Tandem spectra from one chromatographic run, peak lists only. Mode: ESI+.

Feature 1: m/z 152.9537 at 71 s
(99.9239;20.9)
(116.9305;100.0)
(118.0647;24.2)
(134.9424;86.8)
(135.9414;21.4)
(135.9983;4.9)
(152.9505;24.7)

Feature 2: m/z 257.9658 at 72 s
(133.9810;70.4)
(134.9474;51.0)
(140.0784;52.1)
(162.0403;51.0)
(163.0470;51.0)
(185.9044;47.9)
(198.9180;100.0)
(218.9577;50.0)
(234.9401;70.4)
(254.9638;61.2)

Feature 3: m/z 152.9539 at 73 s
(116.9341;89.8)
(120.9216;32.6)
(134.9394;100.0)
(152.9513;75.5)

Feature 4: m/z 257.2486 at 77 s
(97.9555;46.2)
(106.9913;40.9)
(122.9487;44.7)
(184.9115;39.4)
(186.0562;40.2)
(201.9445;47.0)
(212.9184;67.4)
(216.9275;100.0)
(230.9402;45.5)
(234.9454;78.8)

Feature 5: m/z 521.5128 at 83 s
(192.9807;25.9)
(331.8931;34.3)
(373.3246;33.6)
(395.4758;30.8)
(406.2956;43.4)
(421.2932;29.4)
(443.1325;31.5)
(456.8360;35.7)
(498.5008;30.8)
(507.4973;100.0)

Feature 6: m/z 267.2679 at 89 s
(140.9933;46.7)
(141.0476;42.1)
(154.9272;51.4)
(160.9913;54.2)
(191.9378;56.1)
(200.9301;41.1)
(218.9551;43.0)
(229.0757;49.5)
(234.9461;100.0)
(247.9070;53.3)

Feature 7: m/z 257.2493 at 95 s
(140.9837;40.9)
(174.9782;52.4)
(183.9111;48.6)
(198.9281;55.2)
(199.9162;51.4)
(200.9101;61.9)
(219.9241;53.3)
(234.9378;61.9)
(236.9421;100.0)
(237.9451;41.9)

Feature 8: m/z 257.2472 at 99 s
(133.9765;46.1)
(152.9545;55.8)
(183.9175;53.9)
(197.9965;93.3)
(198.9154;58.6)
(218.9388;100.0)
(237.9334;47.1)
(252.9542;68.3)
(254.8793;50.0)
(254.9540;49.0)

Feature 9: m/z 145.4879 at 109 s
(102.0466;57.4)
(106.9630;55.5)
(115.9670;52.5)
(116.9338;52.5)
(124.9737;65.3)
(133.9763;56.4)
(134.9423;54.4)
(136.9372;57.4)
(142.9854;100.0)
(143.9776;56.4)

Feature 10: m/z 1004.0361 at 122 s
(684.7175;29.9)
(834.4537;53.0)
(861.2206;13.7)
(943.9743;100.0)
(944.9958;46.1)
(956.5709;12.0)

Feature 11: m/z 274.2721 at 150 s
(100.9884;34.4)
(126.0243;27.5)
(134.9635;29.4)
(152.9494;30.6)
(167.0251;35.6)
(169.1836;28.8)
(212.9194;28.1)
(234.9460;100.0)
(252.9268;33.1)
(256.0044;28.1)

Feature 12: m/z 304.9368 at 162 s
(142.1008;36.8)
(234.1703;38.2)
(240.9666;38.2)
(246.8904;41.2)
(251.9290;36.8)
(262.9797;41.2)
(263.9032;100.0)
(266.7086;37.5)
(269.9373;39.0)
(281.8963;41.9)

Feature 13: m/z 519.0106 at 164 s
(362.0924;41.9)
(365.8756;43.6)
(395.4880;47.9)
(440.5150;50.4)
(463.7998;53.0)
(473.2366;43.6)
(487.1967;46.1)
(498.5005;100.0)
(507.4801;66.7)
(517.3215;44.4)

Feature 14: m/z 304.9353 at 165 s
(129.0655;44.0)
(166.0829;59.2)
(216.9695;42.4)
(230.9697;48.8)
(237.0302;42.4)
(245.1708;39.2)
(245.8869;100.0)
(248.9473;38.4)
(251.7986;46.4)
(269.1528;56.0)

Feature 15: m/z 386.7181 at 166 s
(141.1054;80.6)
(171.0902;100.0)
(173.0914;73.6)
(189.1179;70.8)
(227.1557;72.2)
(261.8803;95.8)
(279.2238;84.7)
(332.8861;91.7)
(352.1171;86.1)
(374.8627;77.8)

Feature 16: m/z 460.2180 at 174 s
(120.0804;100.0)
(167.1074;30.2)
(229.1146;41.9)
(333.8633;40.7)
(342.1970;30.2)
(350.8644;33.7)
(356.4300;34.3)
(370.8687;34.3)
(393.9857;31.4)
(395.9185;30.2)

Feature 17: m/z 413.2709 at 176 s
(111.0994;53.5)
(127.0827;52.5)
(129.0657;53.5)
(129.0996;100.0)
(139.0938;50.5)
(163.0977;54.5)
(166.0544;59.6)
(187.1041;64.6)
(284.8725;56.5)
(370.8783;65.7)

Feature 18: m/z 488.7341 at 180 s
(152.0222;79.0)
(199.1830;100.0)
(244.1570;55.8)
(259.0656;56.8)
(345.1694;55.8)
(350.8723;57.9)
(382.1459;62.1)
(428.8444;72.6)
(430.8517;60.0)
(464.8746;75.8)

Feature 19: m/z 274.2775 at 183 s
(131.0009;42.3)
(134.9423;56.9)
(146.0595;44.7)
(158.9249;56.1)
(160.0745;41.5)
(162.9319;39.8)
(185.9288;49.6)
(198.9301;53.7)
(216.9452;45.5)
(234.9534;100.0)

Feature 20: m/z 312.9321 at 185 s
(129.0612;34.5)
(129.0973;29.8)
(139.0562;31.0)
(139.9371;40.5)
(201.0963;36.3)
(254.1177;33.3)
(259.8986;45.2)
(276.9158;44.7)
(294.9148;100.0)
(296.9109;39.3)

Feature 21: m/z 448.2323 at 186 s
(110.0745;56.7)
(127.0603;54.4)
(129.1019;100.0)
(132.1044;61.1)
(183.1109;57.8)
(309.8707;55.6)
(331.8858;55.6)
(337.9097;60.0)
(360.2556;55.6)
(428.8754;82.2)

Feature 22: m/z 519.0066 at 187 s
(82.0891;82.1)
(110.1038;85.1)
(304.9781;79.1)
(338.9966;79.1)
(377.4673;88.0)
(413.4794;100.0)
(442.4904;80.6)
(474.7894;80.6)
(480.4843;86.6)
(498.4912;73.2)

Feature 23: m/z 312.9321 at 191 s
(112.1102;31.6)
(129.0930;32.2)
(144.0803;35.1)
(183.1192;38.0)
(272.8798;28.7)
(276.9083;100.0)
(286.0592;27.5)
(291.9119;35.1)
(294.9206;80.7)
(296.9341;37.4)

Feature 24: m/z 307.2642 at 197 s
(124.0073;48.3)
(134.9427;50.5)
(237.8979;52.7)
(243.0734;49.4)
(254.9127;51.7)
(255.9981;72.5)
(267.9081;100.0)
(273.8922;56.1)
(288.9557;50.5)
(299.8967;51.7)

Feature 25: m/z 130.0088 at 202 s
(76.3282;42.3)
(108.9858;28.5)
(116.9313;100.0)

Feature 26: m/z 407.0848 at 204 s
(160.0815;10.7)
(173.9439;13.1)
(191.8247;12.6)
(223.0322;12.4)
(236.1496;100.0)
(251.9758;10.2)
(320.1003;11.2)
(323.2180;11.9)
(346.8934;18.9)
(391.0385;11.7)

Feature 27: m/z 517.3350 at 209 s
(46.0064;21.6)
(211.1384;21.1)
(215.1179;100.0)
(216.1207;22.5)
(286.1892;96.0)
(287.1913;27.3)
(315.3568;23.4)
(366.0054;23.4)
(408.2504;23.4)
(415.8284;22.9)

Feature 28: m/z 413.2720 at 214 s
(224.9554;60.6)
(274.8909;58.5)
(288.1284;66.0)
(316.8139;57.5)
(334.3766;62.7)
(336.3653;68.1)
(341.2384;100.0)
(359.2488;74.5)
(368.3763;68.1)
(370.8775;95.8)

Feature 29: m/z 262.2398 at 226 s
(102.0912;50.3)
(103.0959;38.2)
(182.9843;32.7)
(191.9403;34.5)
(198.9275;37.6)
(200.1999;100.0)
(238.9174;33.9)
(244.9330;42.4)
(245.2407;34.5)
(252.9237;33.3)

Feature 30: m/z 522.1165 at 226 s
(300.1034;22.5)
(303.1113;40.0)
(317.1264;100.0)
(318.1304;51.2)
(328.1067;32.3)
(346.1170;88.8)
(347.1179;26.0)
(425.1617;42.5)
(488.0531;29.1)
(505.0925;22.8)

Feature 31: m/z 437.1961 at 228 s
(110.0703;100.0)
(181.2156;79.6)
(201.0765;76.2)
(256.8867;96.6)
(296.8630;77.9)
(359.3538;81.3)
(367.2123;94.9)
(367.8796;83.0)
(384.0765;86.5)
(395.2502;86.5)

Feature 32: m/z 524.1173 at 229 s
(303.1117;36.2)
(317.1260;100.0)
(318.1257;21.3)
(329.1074;13.3)
(344.0963;13.1)
(346.1142;26.8)
(347.1207;17.2)
(425.1613;23.6)
(426.1649;14.7)
(427.1679;14.0)

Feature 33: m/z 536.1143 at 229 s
(301.1241;27.3)
(316.1482;26.5)
(317.1305;100.0)
(318.1307;54.2)
(319.1177;40.8)
(334.1527;78.0)
(335.1507;29.6)
(360.1300;32.3)
(505.0908;85.2)
(507.0835;29.6)

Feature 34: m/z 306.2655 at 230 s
(146.1152;44.0)
(196.0764;43.1)
(200.1947;40.5)
(200.2144;42.2)
(210.9187;56.9)
(218.8988;44.8)
(239.9299;48.3)
(244.2239;100.0)
(248.9413;43.1)
(251.9062;37.9)

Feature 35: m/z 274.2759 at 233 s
(95.0987;36.6)
(106.0871;49.7)
(152.9549;33.0)
(198.9288;53.4)
(212.9195;43.5)
(216.9405;54.4)
(234.9530;77.0)
(256.2617;74.9)
(257.9718;45.0)
(274.2730;100.0)

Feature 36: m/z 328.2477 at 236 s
(117.9977;32.8)
(118.8375;25.1)
(176.9888;32.8)
(224.8924;30.1)
(240.9015;35.0)
(254.2191;24.6)
(266.9064;32.3)
(282.8819;29.0)
(292.8978;25.7)
(328.2433;100.0)

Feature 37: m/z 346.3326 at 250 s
(206.9745;30.7)
(231.8931;29.2)
(237.1073;26.1)
(253.1392;28.6)
(266.8904;26.1)
(274.9634;25.6)
(285.2982;34.7)
(298.8991;34.7)
(324.1952;28.6)
(346.3302;100.0)

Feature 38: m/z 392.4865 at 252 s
(149.0198;79.3)
(200.9667;74.6)
(228.9944;82.5)
(242.9000;77.8)
(301.8462;73.0)
(317.1891;73.0)
(318.9023;74.6)
(326.1425;84.1)
(347.1936;77.8)
(359.9820;100.0)

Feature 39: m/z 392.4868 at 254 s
(194.9809;44.5)
(195.9825;52.1)
(197.9682;69.7)
(276.8794;50.4)
(278.8852;45.4)
(313.2095;71.4)
(328.3257;81.5)
(360.3842;49.6)
(374.9280;100.0)
(389.9461;64.7)

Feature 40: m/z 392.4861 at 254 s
(230.0167;52.1)
(231.0144;100.0)
(232.0140;76.2)
(276.8851;19.6)
(280.8815;17.4)
(323.9396;35.8)
(325.9356;44.0)
(374.9305;24.0)
(376.9184;15.2)
(390.3540;13.5)

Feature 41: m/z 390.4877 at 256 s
(130.0482;21.1)
(149.0252;18.5)
(230.0150;99.3)
(231.0161;100.0)
(232.0142;36.2)
(234.7547;18.5)
(243.8680;20.0)
(269.9206;24.9)
(322.9462;18.1)
(375.9279;29.4)

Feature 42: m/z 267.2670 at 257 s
(115.9670;45.6)
(135.0445;45.6)
(144.0777;44.7)
(152.9505;100.0)
(179.0401;40.4)
(189.0717;35.1)
(198.0029;52.6)
(203.9153;59.7)
(246.0190;37.7)
(252.9206;39.5)

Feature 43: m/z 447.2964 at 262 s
(145.1014;22.0)
(157.1034;20.8)
(162.0175;20.4)
(194.0820;21.2)
(227.1801;20.0)
(251.9095;23.7)
(397.1784;19.2)
(414.8312;19.6)
(418.2085;20.4)
(447.2905;100.0)

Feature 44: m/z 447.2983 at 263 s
(145.1037;83.9)
(213.9917;100.0)
(224.1265;76.8)
(248.9696;98.2)
(250.2391;94.6)
(259.1007;83.9)
(320.8978;91.1)
(328.8923;87.5)
(347.9461;78.6)
(374.8786;87.5)

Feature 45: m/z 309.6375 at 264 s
(134.9428;86.6)
(220.1100;74.6)
(244.9189;92.5)
(249.2584;94.0)
(253.0440;95.5)
(258.9182;70.2)
(260.9192;70.2)
(280.0989;86.6)
(286.9320;80.6)
(294.9316;100.0)

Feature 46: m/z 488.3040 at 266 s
(256.2624;13.3)
(354.8661;12.8)
(389.7848;16.8)
(408.8854;13.0)
(413.2639;15.9)
(427.8668;12.3)
(438.8804;12.3)
(446.8288;12.3)
(470.2836;34.1)
(488.2990;100.0)

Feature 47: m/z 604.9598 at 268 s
(182.0224;36.5)
(214.9841;43.9)
(216.9772;54.1)
(217.9934;37.8)
(261.0856;50.0)
(262.9117;39.2)
(287.0698;51.4)
(432.0170;52.7)
(434.0264;100.0)
(491.0151;36.5)

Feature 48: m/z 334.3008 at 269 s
(134.9682;36.6)
(152.9554;32.8)
(198.9360;38.1)
(229.2292;32.1)
(232.9299;37.3)
(257.9463;33.6)
(272.2545;100.0)
(276.8992;36.6)
(283.0660;34.3)
(288.8882;47.0)

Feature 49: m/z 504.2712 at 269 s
(160.0850;75.0)
(202.0423;76.6)
(207.9254;75.0)
(290.1437;82.8)
(290.9235;87.6)
(299.0673;78.2)
(336.8758;73.5)
(338.9708;100.0)
(381.2831;73.5)
(391.8727;78.2)

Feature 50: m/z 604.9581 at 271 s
(171.9387;34.7)
(214.9802;40.7)
(261.0908;41.1)
(262.0891;21.4)
(287.0692;100.0)
(432.0215;56.1)
(434.0290;31.9)
(435.0598;21.8)
(475.4420;22.2)
(507.8747;22.6)

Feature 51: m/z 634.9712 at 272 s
(152.1203;29.2)
(217.0022;27.3)
(306.2021;28.2)
(317.0806;36.4)
(338.9528;26.8)
(435.2881;29.2)
(444.0229;33.0)
(462.0320;100.0)
(464.0302;30.6)
(616.9542;32.1)

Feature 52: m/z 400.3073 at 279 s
(119.0848;78.2)
(148.9600;81.8)
(200.0006;81.8)
(240.8676;83.7)
(296.9420;89.1)
(319.2077;76.4)
(323.8548;100.0)
(356.2388;76.4)
(376.8955;81.8)
(390.1462;81.8)

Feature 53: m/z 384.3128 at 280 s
(154.9940;100.0)
(213.1083;85.5)
(245.1837;81.8)
(252.0358;87.3)
(273.8990;81.8)
(274.8676;96.4)
(304.9573;89.1)
(320.2249;98.2)
(332.8940;87.3)
(368.8839;81.8)

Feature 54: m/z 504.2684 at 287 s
(121.0747;15.6)
(246.1094;14.5)
(271.1113;16.2)
(379.0725;15.3)
(381.2558;13.6)
(385.0986;13.9)
(400.3796;13.9)
(401.0684;14.5)
(455.5486;15.9)
(504.2625;100.0)

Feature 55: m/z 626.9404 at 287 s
(214.9810;28.6)
(231.0848;20.7)
(283.0703;29.7)
(454.0031;62.7)
(456.0019;100.0)
(457.0044;75.9)
(481.9843;21.7)
(511.8173;23.1)
(624.9348;63.8)
(626.9338;98.3)

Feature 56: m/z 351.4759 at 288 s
(171.9404;100.0)
(173.9386;64.3)
(215.9660;56.1)
(235.1297;56.1)
(237.1377;53.1)
(244.9749;53.1)
(257.9909;68.4)
(318.0076;63.3)
(329.9717;61.2)
(339.9528;66.3)

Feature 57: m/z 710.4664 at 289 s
(104.1022;14.6)
(320.9050;15.4)
(437.1156;13.2)
(437.1927;100.0)
(438.1926;42.4)
(439.2088;14.9)
(649.9774;13.9)
(658.9121;14.4)
(660.9235;19.0)
(662.9217;13.2)

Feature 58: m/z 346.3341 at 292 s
(103.0960;12.1)
(150.1104;12.8)
(184.9483;12.1)
(241.2766;10.3)
(261.3049;13.2)
(266.0687;12.6)
(284.2931;100.0)
(285.2962;18.6)
(328.3309;11.4)
(329.3253;10.8)

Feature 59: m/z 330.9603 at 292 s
(92.9407;73.9)
(105.0724;73.9)
(136.0610;71.0)
(167.0432;100.0)
(185.0051;88.4)
(198.1373;76.8)
(215.9982;69.5)
(216.9877;84.0)
(217.9288;79.7)
(275.1379;75.4)

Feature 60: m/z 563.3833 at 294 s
(158.9661;54.3)
(184.0720;100.0)
(207.1030;60.5)
(297.2573;72.8)
(330.9552;62.9)
(340.3270;56.8)
(368.8875;54.3)
(430.3264;54.3)
(439.1304;55.5)
(515.2383;60.5)

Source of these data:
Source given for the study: Bryozoan and Tunicates
Instrument: maXis
Preparation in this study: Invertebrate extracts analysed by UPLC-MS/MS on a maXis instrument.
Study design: Extracts of bryozoan and tunicate invertebrates from a reef were profiled by UPLC-MS/MS for molecular networking.
Method: UPLC-MS/MS, maXis
Material: invertebrate extract (bryozoan or tunicate)
Dataset: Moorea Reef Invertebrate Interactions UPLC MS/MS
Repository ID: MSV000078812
